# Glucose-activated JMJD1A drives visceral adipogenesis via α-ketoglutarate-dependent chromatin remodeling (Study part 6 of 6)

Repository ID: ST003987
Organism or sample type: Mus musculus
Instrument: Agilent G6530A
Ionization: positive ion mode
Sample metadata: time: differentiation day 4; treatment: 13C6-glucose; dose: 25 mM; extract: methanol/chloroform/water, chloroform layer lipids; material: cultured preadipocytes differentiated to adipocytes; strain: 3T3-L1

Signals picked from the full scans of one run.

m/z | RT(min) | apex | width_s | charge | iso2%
452.480 | 11.74 | 1.3e3 | 11 | 1 | -
728.559 | 11.75 | 1.9e4 | 11 | 1 | 9
796.630 | 11.76 | 2.6e3 | 18 | - | -
785.653 | 11.78 | 7.1e3 | 11 | 1 | 11
535.472 | 11.80 | 1.2e3 | 8 | 1 | -
811.671 | 11.86 | 3.1e4 | 9 | 1 | -
776.565 | 11.86 | 5.5e3 | 9 | 1 | -
838.630 | 11.88 | 1.5e3 | 12 | 1 | -
778.574 | 11.89 | 2.4e3 | 12 | - | -
171.151 | 11.90 | 1.6e3 | 6 | - | -
814.633 | 11.91 | 1.4e4 | 15 | 1 | 14
558.508 | 11.97 | 1.6e3 | 8 | 1 | -
752.559 | 12.01 | 2.0e4 | 10 | 1 | -
746.570 | 12.09 | 6.9e4 | 11 | 1 | 6
770.571 | 12.12 | 4.2e3 | 12 | 1 | -
799.664 | 12.15 | 2.8e3 | 11 | 1 | 15
171.148 | 12.18 | 2.0e3 | 66 | - | -
523.470 | 12.22 | 3.2e3 | 8 | 1 | 14
778.574 | 12.23 | 4.5e3 | 11 | 1 | -
796.591 | 12.25 | 2.9e3 | 11 | 1 | -
313.272 | 12.32 | 1.6e3 | 10 | - | -
591.547 | 12.33 | 1.3e3 | 10 | - | -
590.544 | 12.33 | 1.3e3 | 10 | - | -
587.534 | 12.35 | 3.6e3 | 10 | 1 | -
748.615 | 12.35 | 1.5e3 | 14 | 1 | -
593.554 | 12.35 | 1.2e3 | 9 | 1 | -
584.523 | 12.36 | 1.4e4 | 9 | 1 | 14
589.540 | 12.36 | 1.4e3 | 10 | - | -
598.505 | 12.40 | 2.2e3 | 15 | 1 | -
494.564 | 12.41 | 2.8e3 | 13 | 1 | -
802.630 | 12.47 | 1.2e3 | 33 | - | -
167.034 | 12.50 | 2.6e3 | 109 | - | -
772.612 | 12.58 | 1.8e3 | 19 | 1 | -
754.572 | 12.59 | 5.0e3 | 13 | 1 | -
549.488 | 12.62 | 9.8e3 | 9 | 1 | -
552.496 | 12.63 | 2.0e3 | 9 | 1 | -
551.494 | 12.66 | 1.3e3 | 11 | - | -
613.548 | 12.72 | 2.6e3 | 11 | 1 | 21
610.541 | 12.73 | 6.1e3 | 9 | 1 | 17
774.633 | 12.73 | 1.7e3 | 22 | 1 | 19
